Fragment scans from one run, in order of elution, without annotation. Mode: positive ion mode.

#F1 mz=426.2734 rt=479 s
BEGIN PEAKS
(426.2741,100)
(196.0889,8)
(237.1861,7)
(328.2937,5)
(423.3958,5)
(97.0986,4)
(131.0710,4)
(207.0499,4)
(259.0865,4)
(241.1169,4)
(382.2457,4)
(311.2921,4)
(316.2059,4)
(407.3320,4)
(420.7534,4)
(82.9475,4)
(233.1245,4)
(151.0937,4)
(257.1189,4)
(177.1030,3)
(182.9912,3)
(392.3683,3)
END PEAKS

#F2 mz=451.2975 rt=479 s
BEGIN PEAKS
(451.2936,100)
(311.2987,35)
(448.7939,33)
(448.2875,23)
(98.9849,16)
(402.6843,14)
(198.0980,13)
(284.8112,13)
(337.2156,12)
(102.9515,12)
(167.0327,12)
(405.2033,12)
(133.0930,11)
(215.0675,11)
(277.1014,11)
(183.1740,10)
(316.7113,10)
(233.0755,9)
(97.0987,9)
(177.1107,9)
(181.0401,9)
(263.1047,9)
END PEAKS

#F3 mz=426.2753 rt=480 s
BEGIN PEAKS
(426.2746,100)
(251.0839,14)
(161.0726,10)
(360.2328,9)
(227.2125,8)
(311.2930,8)
(284.1389,7)
(183.0772,7)
(233.0712,6)
(424.4842,6)
(126.0452,6)
(189.0517,6)
(382.7457,6)
(404.7595,6)
(389.2869,6)
(89.0594,5)
(162.0698,5)
(241.1154,5)
(252.0828,5)
(249.2536,5)
(324.3248,5)
(299.1464,5)
END PEAKS

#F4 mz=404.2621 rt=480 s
BEGIN PEAKS
(404.2604,100)
(311.2943,20)
(175.0799,18)
(218.1115,16)
(207.0512,16)
(251.0784,16)
(113.1345,11)
(284.2605,10)
(360.2343,10)
(285.2040,10)
(312.2883,9)
(177.1088,8)
(303.1101,8)
(359.8556,8)
(384.3437,8)
(227.2018,8)
(161.0666,8)
(215.0592,8)
(277.0941,7)
(225.9897,7)
(208.0540,7)
(402.3477,6)
END PEAKS

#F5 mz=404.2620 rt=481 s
BEGIN PEAKS
(404.2636,100)
(196.0845,14)
(311.2961,11)
(251.0816,8)
(207.0531,8)
(233.0692,8)
(277.0887,8)
(262.1185,8)
(161.0667,6)
(283.2709,6)
(181.0441,5)
(228.2130,5)
(188.9715,4)
(345.3511,4)
(218.0965,4)
(281.2434,4)
(402.3597,4)
(351.0896,4)
(163.0286,4)
(341.3225,4)
(264.8439,3)
(349.1627,3)
END PEAKS

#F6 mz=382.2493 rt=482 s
BEGIN PEAKS
(382.2500,100)
(249.1152,18)
(161.0662,12)
(174.0690,11)
(311.2914,10)
(338.3339,9)
(233.0764,7)
(251.0826,7)
(175.0829,7)
(273.3055,7)
(197.0934,5)
(360.2919,5)
(196.0855,5)
(338.2186,5)
(227.1046,5)
(139.0490,5)
(152.0553,4)
(219.1067,4)
(321.1218,4)
(95.0838,4)
(351.7956,4)
(338.7231,4)
END PEAKS

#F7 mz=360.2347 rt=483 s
BEGIN PEAKS
(360.2361,100)
(227.1092,23)
(311.2950,18)
(163.0267,16)
(161.0663,13)
(207.0508,11)
(229.0919,8)
(321.1279,8)
(268.2790,7)
(277.0996,7)
(281.0869,6)
(148.0543,5)
(152.0613,5)
(338.2158,5)
(179.1807,5)
(342.2265,5)
(175.0834,5)
(95.0834,5)
(143.0016,5)
(189.0374,5)
(350.2809,5)
(233.0716,4)
END PEAKS

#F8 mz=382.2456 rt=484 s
BEGIN PEAKS
(382.2482,100)
(311.2895,15)
(174.0715,12)
(360.7343,12)
(277.0940,9)
(233.0651,9)
(251.0626,8)
(345.2504,7)
(240.9656,7)
(309.1614,6)
(369.8020,5)
(351.2930,5)
(251.0856,5)
(277.0417,5)
(365.1432,4)
(161.0686,4)
(361.3022,4)
(133.9909,4)
(338.3377,4)
(348.7930,4)
(300.1190,4)
(303.8009,3)
END PEAKS

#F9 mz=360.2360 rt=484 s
BEGIN PEAKS
(360.2355,100)
(196.0862,17)
(227.1071,14)
(277.0964,9)
(174.0742,9)
(358.3791,8)
(175.0841,7)
(95.0865,5)
(251.0875,5)
(321.1149,4)
(161.0604,4)
(311.2791,4)
(206.8399,4)
(207.0545,4)
(261.1214,3)
(85.1032,3)
(205.0904,3)
(189.0494,3)
(119.0835,3)
(252.0865,3)
(324.8017,3)
(151.0930,3)
END PEAKS

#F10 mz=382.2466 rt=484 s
BEGIN PEAKS
(382.2493,100)
(352.2919,16)
(163.0313,13)
(232.9309,12)
(321.1292,12)
(251.0809,11)
(171.0786,10)
(175.0798,10)
(174.0765,9)
(314.3098,8)
(172.1422,8)
(197.0971,8)
(292.8352,8)
(365.1513,8)
(322.1209,7)
(249.1069,7)
(311.2325,7)
(338.2221,7)
(325.0262,6)
(165.0691,6)
(380.2543,6)
(303.1154,5)
END PEAKS

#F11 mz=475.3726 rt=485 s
BEGIN PEAKS
(311.2949,100)
(473.3425,68)
(312.2959,20)
(429.3567,11)
(435.3618,10)
(283.2703,10)
(473.2837,9)
(163.0927,7)
(360.8630,7)
(260.9915,6)
(472.3568,5)
(103.0357,5)
(205.1043,5)
(428.1868,5)
(187.0762,4)
(249.1596,4)
(313.3044,4)
(274.8899,4)
(376.3703,4)
END PEAKS

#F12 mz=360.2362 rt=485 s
BEGIN PEAKS
(360.2329,100)
(311.2984,16)
(321.1286,8)
(196.0889,8)
(189.0452,8)
(163.0254,7)
(358.3685,7)
(139.0527,7)
(227.1082,7)
(251.0816,7)
(161.0608,6)
(154.1733,5)
(228.1078,5)
(89.0589,5)
(134.9626,5)
(218.0964,5)
(152.0556,5)
(195.1245,4)
(284.9096,4)
(174.0714,4)
(196.0635,4)
(307.1502,4)
END PEAKS

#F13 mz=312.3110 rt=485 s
BEGIN PEAKS
(310.3136,100)
(207.0582,66)
(95.0168,64)
(156.0134,55)
(225.1333,55)
(89.0724,53)
(126.0415,53)
(267.7776,52)
(83.0856,50)
(144.8868,50)
(144.1363,47)
(112.1109,45)
(308.7923,45)
(270.2680,40)
(150.0273,38)
(228.9026,36)
(293.2663,36)
(238.0835,28)
END PEAKS

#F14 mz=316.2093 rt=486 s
BEGIN PEAKS
(316.2113,100)
(183.0793,24)
(277.0928,19)
(207.0571,9)
(285.6986,9)
(217.0524,8)
(175.1534,8)
(161.0629,7)
(312.2973,7)
(174.0740,7)
(233.0739,7)
(283.1193,7)
(314.3453,7)
(205.0455,6)
(233.2342,6)
(313.3311,5)
(158.1061,5)
(256.1247,5)
(314.3061,5)
(188.0309,5)
(97.0241,4)
(208.9261,4)
END PEAKS

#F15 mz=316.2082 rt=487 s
BEGIN PEAKS
(316.2081,100)
(183.0726,27)
(314.2058,9)
(174.0309,7)
(229.9798,7)
(281.1117,7)
(149.0255,6)
(268.3003,6)
(140.0610,6)
(277.1072,5)
(314.3394,5)
(151.9374,5)
(87.0447,5)
(168.8736,5)
(81.0686,4)
(217.0941,4)
(244.9248,4)
(121.1021,4)
(276.9308,4)
(280.9235,4)
(281.1812,4)
END PEAKS

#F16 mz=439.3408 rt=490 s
BEGIN PEAKS
(439.3399,100)
(437.2065,3)
(437.2370,3)
(98.9825,2)
(421.8265,2)
(437.8145,2)
(286.7620,2)
(430.7884,2)
(382.8703,1)
(321.1711,1)
(87.0403,1)
(242.1001,1)
(186.2223,1)
(357.1494,1)
(319.2910,1)
(433.8755,1)
(423.0491,1)
(429.0996,1)
(436.8025,1)
(437.1111,1)
END PEAKS

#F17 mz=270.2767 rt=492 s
BEGIN PEAKS
(270.2794,100)
(93.0711,8)
(210.2277,5)
(250.1596,5)
(83.0838,5)
(85.1012,4)
(196.1855,4)
END PEAKS

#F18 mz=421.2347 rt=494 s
BEGIN PEAKS
(421.2284,100)
(146.9816,20)
(321.1420,18)
(322.1565,9)
(221.0520,9)
(162.0222,9)
(250.2186,9)
(411.1779,7)
(133.0855,6)
(160.9124,6)
(171.1431,6)
(403.3098,6)
(177.1203,6)
(151.1480,5)
(407.3454,5)
(179.1846,5)
(149.0215,5)
(419.0870,5)
(311.2991,4)
(304.0622,4)
(362.9962,4)
(383.3376,4)
END PEAKS

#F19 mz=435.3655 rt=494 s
BEGIN PEAKS
(98.9839,100)
(433.3033,26)
(267.1700,21)
(196.9747,12)
(198.9899,11)
(195.0021,11)
(311.2992,11)
(162.1228,8)
(198.0128,8)
(321.1523,8)
(398.3691,8)
(89.0608,7)
(309.9239,7)
(385.2107,7)
(245.1431,7)
(214.9912,6)
(179.9987,6)
(211.1296,6)
(232.0150,6)
(265.8852,6)
(336.1283,6)
(141.0887,5)
END PEAKS

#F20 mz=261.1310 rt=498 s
BEGIN PEAKS
(261.1292,100)
(247.0586,10)
(179.0685,7)
(122.0699,6)
(114.0632,6)
(180.8401,5)
(235.0824,5)
END PEAKS

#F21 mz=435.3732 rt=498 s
BEGIN PEAKS
(98.9845,100)
(267.0979,10)
(295.1213,9)
(433.2636,9)
(81.0679,7)
(201.1477,7)
(427.1918,7)
(322.2180,6)
(391.7866,6)
(119.0824,6)
(159.1170,6)
(194.9930,5)
(433.3086,5)
(156.8951,5)
(116.9961,5)
(213.0037,5)
(281.0981,4)
(429.1342,4)
(198.9914,4)
END PEAKS

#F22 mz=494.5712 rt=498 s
BEGIN PEAKS
(494.5643,100)
(98.9843,15)
(420.2356,6)
(238.1300,6)
(188.0851,5)
(247.2397,5)
(188.1067,5)
(242.2808,5)
(234.8870,5)
(429.9789,5)
(490.8152,5)
(246.1176,4)
(284.8146,4)
(428.9301,4)
(183.2113,4)
(282.8131,4)
(221.1355,4)
(258.8230,4)
(492.2993,4)
(491.3016,3)
(274.0923,3)
(436.3776,3)
END PEAKS

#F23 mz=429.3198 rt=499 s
BEGIN PEAKS
(429.3221,100)
(427.3010,32)
(427.3391,15)
(426.7017,12)
(195.0197,9)
(183.8967,9)
(85.0280,8)
(177.1074,7)
(111.0780,7)
(343.2032,7)
(289.1701,6)
(311.2932,6)
(119.0870,6)
(244.8582,6)
(336.3222,6)
(426.2185,6)
(207.1005,6)
(330.8721,6)
(196.9807,5)
(83.0843,5)
(179.0919,5)
(371.2204,5)
END PEAKS

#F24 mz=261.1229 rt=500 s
BEGIN PEAKS
(163.0639,100)
(192.0009,74)
(231.0287,54)
END PEAKS

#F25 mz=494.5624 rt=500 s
BEGIN PEAKS
(494.5646,100)
(133.0882,9)
(481.3885,5)
(150.1204,5)
(105.0696,5)
(98.9841,4)
(372.1875,4)
(182.0418,4)
(178.8983,4)
(229.1581,4)
(272.3211,4)
(363.1789,4)
(431.2850,4)
(129.1014,4)
(309.1047,4)
(253.1184,3)
(89.0620,3)
(242.2771,3)
(257.8019,3)
(415.3134,3)
(492.5049,3)
(121.1015,3)
END PEAKS

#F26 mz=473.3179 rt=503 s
BEGIN PEAKS
(361.1934,100)
(473.3210,60)
(305.1304,39)
(417.2536,38)
(249.0665,33)
(362.1970,19)
(471.3256,13)
(306.1357,12)
(418.2705,10)
(471.3671,9)
(173.0387,6)
(149.1370,4)
(175.0441,4)
END PEAKS

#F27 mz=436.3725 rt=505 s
BEGIN PEAKS
(98.9848,100)
(434.2943,14)
(419.3703,13)
(387.3734,11)
(323.1549,10)
(195.1165,9)
(214.0035,8)
(116.9952,8)
(99.1136,8)
(217.0033,8)
(274.9464,8)
(195.9926,7)
(282.0924,7)
(309.8890,7)
(309.2606,7)
(433.3119,7)
(361.0844,6)
(165.9897,6)
(180.9766,6)
(284.2642,6)
(289.2438,6)
(179.0011,5)
END PEAKS

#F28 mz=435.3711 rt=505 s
BEGIN PEAKS
(98.9839,100)
(433.3002,15)
(267.1722,8)
(247.0113,8)
(237.0415,7)
(224.8746,7)
(418.3988,6)
(435.3717,6)
(261.1799,5)
(182.9745,5)
(191.1134,5)
(194.9919,5)
(197.0099,5)
(196.9762,4)
(432.7668,4)
END PEAKS

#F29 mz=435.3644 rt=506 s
BEGIN PEAKS
(98.9838,100)
(433.3026,26)
(182.9992,8)
(196.9748,7)
(116.9957,6)
(175.0763,5)
(267.1695,5)
(433.2575,5)
(152.0919,5)
(198.2000,5)
(213.0053,5)
(279.0919,5)
(378.1474,4)
(179.9953,4)
(406.1605,4)
END PEAKS

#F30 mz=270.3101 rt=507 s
BEGIN PEAKS
(208.8841,100)
(213.1162,100)
(252.1884,100)
(111.1160,80)
(242.9082,80)
(161.0277,69)
END PEAKS

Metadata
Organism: Homo sapiens
Acquired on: maXis impact HD
Study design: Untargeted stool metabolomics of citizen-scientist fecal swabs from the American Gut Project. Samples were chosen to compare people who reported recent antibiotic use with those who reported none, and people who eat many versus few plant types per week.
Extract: 90% ethanol-water
Material: stool (fecal swab)
Method: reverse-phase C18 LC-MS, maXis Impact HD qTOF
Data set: American Gut Phase 1 - Metabolomics
